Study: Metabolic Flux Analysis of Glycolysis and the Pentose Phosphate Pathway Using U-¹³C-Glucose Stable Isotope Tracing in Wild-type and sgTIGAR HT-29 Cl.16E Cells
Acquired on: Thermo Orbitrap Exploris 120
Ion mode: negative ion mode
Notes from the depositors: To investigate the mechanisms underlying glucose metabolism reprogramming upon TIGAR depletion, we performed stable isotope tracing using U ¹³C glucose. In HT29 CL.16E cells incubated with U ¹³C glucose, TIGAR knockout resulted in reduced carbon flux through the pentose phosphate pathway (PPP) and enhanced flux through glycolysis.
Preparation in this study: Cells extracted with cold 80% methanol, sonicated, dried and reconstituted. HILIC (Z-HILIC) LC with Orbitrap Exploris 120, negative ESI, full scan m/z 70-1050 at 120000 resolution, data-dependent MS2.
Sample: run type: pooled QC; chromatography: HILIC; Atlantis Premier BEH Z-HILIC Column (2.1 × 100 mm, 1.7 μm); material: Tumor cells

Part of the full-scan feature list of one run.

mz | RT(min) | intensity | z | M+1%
341.1789 | 0.36 | 4.5e4 | - | -
298.2749 | 0.36 | 4.2e4 | - | -
357.0135 | 0.36 | 4.2e4 | - | -
183.0815 | 0.36 | 3.7e4 | - | -
155.8657 | 0.36 | 2.9e4 | - | -
255.0622 | 0.37 | 2.3e5 | - | -
197.0971 | 0.37 | 1.6e5 | - | -
167.1442 | 0.37 | 1.6e5 | - | -
331.2653 | 0.37 | 1.5e5 | - | -
347.2251 | 0.37 | 1.3e5 | - | -
317.1396 | 0.37 | 1.3e5 | - | -
381.2454 | 0.37 | 1.3e5 | - | -
333.1495 | 0.37 | 1.2e5 | - | -
284.0926 | 0.37 | 1.1e5 | - | -
356.2800 | 0.37 | 1.1e5 | - | -
345.1498 | 0.37 | 9.8e4 | - | -
298.0468 | 0.37 | 9.2e4 | - | -
367.3216 | 0.37 | 9.1e4 | - | -
323.2953 | 0.37 | 7.8e4 | - | -
307.1918 | 0.37 | 7.1e4 | - | -
255.1029 | 0.37 | 6.9e4 | - | -
296.2589 | 0.37 | 6.2e4 | - | -
227.0742 | 0.37 | 5.4e4 | - | -
234.1501 | 0.37 | 4.6e4 | - | -
291.1600 | 0.37 | 3.4e4 | - | -
395.2442 | 0.37 | 2.3e5 | 1 | 31
338.1246 | 0.37 | 2.2e5 | - | -
298.0722 | 0.37 | 2.1e5 | - | -
240.0588 | 0.37 | 2.0e5 | - | -
385.2358 | 0.37 | 1.9e5 | - | -
397.2264 | 0.37 | 1.8e5 | - | -
194.0823 | 0.37 | 1.6e5 | - | -
154.0635 | 0.37 | 1.5e5 | - | -
379.2255 | 0.37 | 1.2e5 | - | -
351.2519 | 0.37 | 1.2e5 | - | -
241.0567 | 0.37 | 1.1e5 | - | -
393.1714 | 0.37 | 1.0e5 | - | -
183.0125 | 0.37 | 9.1e4 | - | -
387.2518 | 0.37 | 9.0e4 | - | -
350.1252 | 0.37 | 8.3e4 | - | -
191.1077 | 0.37 | 6.9e4 | - | -
294.2433 | 0.37 | 5.7e4 | - | -
298.1294 | 0.38 | 2.1e5 | 1 | 32
346.2073 | 0.38 | 1.6e5 | - | -
179.1077 | 0.38 | 1.5e5 | - | -
291.2822 | 0.38 | 1.2e5 | - | -
367.2146 | 0.38 | 1.0e5 | - | -
381.3371 | 0.38 | 9.5e4 | - | -
259.2435 | 0.38 | 8.9e4 | - | -
217.0660 | 0.38 | 5.0e4 | - | -
159.9392 | 0.38 | 4.5e4 | - | -
166.0545 | 0.38 | 4.1e4 | - | -
277.1812 | 0.39 | 2.3e5 | 1 | 28
199.1339 | 0.39 | 2.0e5 | - | -
268.9826 | 0.39 | 1.9e5 | - | -
383.2202 | 0.39 | 1.5e5 | - | -
361.2364 | 0.39 | 1.3e5 | - | -
291.2328 | 0.39 | 1.0e5 | - | -
345.0734 | 0.39 | 8.3e4 | - | -
326.1030 | 0.39 | 7.9e4 | - | -
266.2693 | 0.39 | 7.5e4 | - | -
235.1341 | 0.39 | 7.0e4 | - | -
226.1450 | 0.39 | 6.8e4 | - | -
255.5109 | 0.39 | 6.5e4 | - | -
285.0534 | 0.39 | 5.1e4 | - | -
300.0875 | 0.39 | 2.3e5 | - | -
263.2506 | 0.39 | 2.2e5 | - | -
353.2125 | 0.39 | 1.8e5 | - | -
294.2918 | 0.39 | 1.8e5 | - | -
312.2542 | 0.39 | 1.7e5 | - | -
341.3058 | 0.39 | 9.2e4 | - | -
286.2742 | 0.39 | 8.2e4 | - | -
163.0764 | 0.39 | 6.4e4 | - | -
254.9564 | 0.39 | 6.4e4 | - | -
219.1026 | 0.39 | 4.5e4 | - | -
208.0727 | 0.40 | 2.2e5 | - | -
257.1392 | 0.40 | 1.8e5 | - | -
353.3061 | 0.40 | 1.4e5 | - | -
160.0378 | 0.40 | 1.3e5 | - | -
374.2909 | 0.40 | 1.1e5 | - | -
323.1683 | 0.40 | 1.1e5 | - | -
323.2583 | 0.40 | 9.5e4 | - | -
320.2209 | 0.40 | 9.0e4 | - | -
250.9762 | 0.40 | 8.2e4 | - | -
157.0394 | 0.40 | 7.5e4 | - | -
289.2757 | 0.40 | 7.0e4 | - | -
235.0765 | 0.40 | 6.8e4 | - | -
393.2286 | 0.40 | 6.3e4 | - | -
355.2853 | 0.40 | 6.1e4 | - | -
307.2550 | 0.40 | 5.4e4 | - | -
325.2749 | 0.40 | 1.9e5 | - | -
381.1343 | 0.40 | 1.7e5 | - | -
345.2435 | 0.40 | 1.7e5 | - | -
283.1553 | 0.40 | 1.4e5 | - | -
161.0220 | 0.40 | 1.4e5 | - | -
390.3225 | 0.40 | 1.3e5 | - | -
309.1533 | 0.40 | 1.2e5 | - | -
209.1182 | 0.40 | 1.2e5 | - | -
368.3167 | 0.40 | 1.2e5 | - | -
240.0513 | 0.40 | 9.6e4 | - | -
372.2579 | 0.40 | 9.5e4 | - | -
349.2364 | 0.40 | 9.0e4 | - | -
305.1756 | 0.40 | 8.7e4 | - | -
263.2594 | 0.40 | 8.0e4 | - | -
275.2014 | 0.40 | 7.5e4 | - | -
247.1703 | 0.40 | 7.3e4 | - | -
215.1289 | 0.40 | 7.0e4 | - | -
367.2859 | 0.40 | 6.2e4 | - | -
386.2280 | 0.40 | 5.8e4 | - | -
211.0362 | 0.40 | 4.7e4 | - | -
313.2747 | 0.41 | 1.5e5 | - | -
321.1492 | 0.41 | 1.0e5 | - | -
283.1105 | 0.41 | 8.7e4 | - | -
325.2388 | 0.41 | 6.9e4 | - | -
275.1659 | 0.41 | 5.5e4 | - | -
167.0713 | 0.41 | 5.3e4 | - | -
294.0655 | 0.41 | 4.5e4 | - | -
339.1814 | 0.42 | 2.3e5 | - | -
283.2284 | 0.42 | 2.0e5 | 1 | 17
154.0636 | 0.42 | 1.6e5 | - | -
169.0870 | 0.42 | 1.3e5 | - | -
383.2551 | 0.42 | 1.0e5 | - | -
285.1705 | 0.42 | 9.4e4 | - | -
237.2350 | 0.42 | 7.7e4 | - | -
153.0921 | 0.42 | 5.8e4 | - | -
197.0204 | 0.43 | 2.2e5 | - | -
293.2121 | 0.43 | 2.1e5 | - | -
323.2341 | 0.43 | 1.9e5 | - | -
326.2700 | 0.43 | 1.5e5 | - | -
234.9834 | 0.43 | 1.3e5 | - | -
379.2469 | 0.43 | 1.3e5 | - | -
373.1443 | 0.43 | 8.1e4 | - | -
307.1899 | 0.43 | 7.1e4 | - | -
375.0340 | 0.43 | 6.6e4 | - | -
241.0869 | 0.43 | 6.3e4 | - | -
241.1080 | 0.43 | 5.9e4 | - | -
181.0870 | 0.43 | 5.4e4 | - | -
273.1861 | 0.43 | 4.9e4 | - | -
169.9927 | 0.43 | 3.6e4 | - | -
285.2435 | 0.43 | 2.3e5 | 1 | 17
273.1708 | 0.43 | 1.9e5 | - | -
362.2911 | 0.43 | 1.7e5 | - | -
235.1701 | 0.43 | 1.3e5 | - | -
287.1510 | 0.43 | 1.0e5 | - | -
153.0068 | 0.43 | 8.4e4 | - | -
351.1236 | 0.43 | 6.5e4 | - | -
341.2332 | 0.43 | 5.7e4 | - | -
329.1609 | 0.43 | 5.0e4 | - | -
382.2958 | 0.43 | 4.7e4 | - | -
379.1557 | 0.43 | 4.6e4 | - | -
191.1807 | 0.43 | 4.5e4 | - | -
207.1027 | 0.43 | 4.3e4 | - | -
285.1343 | 0.44 | 2.0e5 | 1 | 20
151.0764 | 0.44 | 1.8e5 | - | -
267.1965 | 0.44 | 1.5e5 | 1 | 22
314.2159 | 0.44 | 1.4e5 | 1 | 27
168.0302 | 0.44 | 1.4e5 | - | -
314.1033 | 0.44 | 1.3e5 | - | -
388.2702 | 0.44 | 1.1e5 | - | -
181.0771 | 0.44 | 9.3e4 | - | -
325.1574 | 0.44 | 6.8e4 | - | -
291.1961 | 0.44 | 4.8e4 | - | -
340.2855 | 0.44 | 4.5e4 | - | -
364.2263 | 0.44 | 4.3e4 | - | -
356.2057 | 0.44 | 3.4e4 | - | -
272.1195 | 0.44 | 2.7e4 | - | -
328.1191 | 0.45 | 1.7e5 | - | -
267.1582 | 0.45 | 1.6e5 | - | -
243.1602 | 0.45 | 1.6e5 | - | -
281.1423 | 0.45 | 1.5e5 | - | -
263.1651 | 0.45 | 1.1e5 | - | -
253.1809 | 0.45 | 9.9e4 | - | -
313.1813 | 0.45 | 7.7e4 | - | -
343.2851 | 0.45 | 6.3e4 | - | -
189.1649 | 0.45 | 5.8e4 | - | -
297.2077 | 0.45 | 5.4e4 | - | -
279.1964 | 0.45 | 5.3e4 | - | -
341.1783 | 0.45 | 4.6e4 | - | -
235.1213 | 0.45 | 4.5e4 | - | -
300.1999 | 0.45 | 4.2e4 | - | -
338.2697 | 0.45 | 4.1e4 | - | -
226.1450 | 0.45 | 3.8e4 | - | -
172.0628 | 0.45 | 2.9e4 | - | -
257.2121 | 0.46 | 1.2e5 | 1 | 19
251.1288 | 0.46 | 1.1e5 | - | -
245.1395 | 0.46 | 1.0e5 | - | -
224.1656 | 0.46 | 1.0e5 | - | -
243.1238 | 0.46 | 7.8e4 | - | -
354.1075 | 0.46 | 6.1e4 | - | -
219.1390 | 0.46 | 4.9e4 | - | -
371.2437 | 0.46 | 3.9e4 | - | -
229.1080 | 0.46 | 3.8e4 | - | -
169.0618 | 0.46 | 3.8e4 | - | -
179.1442 | 0.46 | 2.7e4 | - | -
265.1573 | 0.47 | 1.1e5 | - | -
301.0718 | 0.47 | 1.0e5 | - | -
280.1350 | 0.47 | 4.9e4 | - | -
327.1633 | 0.47 | 4.2e4 | - | -
380.2804 | 0.47 | 3.5e4 | - | -
375.2174 | 0.47 | 3.4e4 | - | -
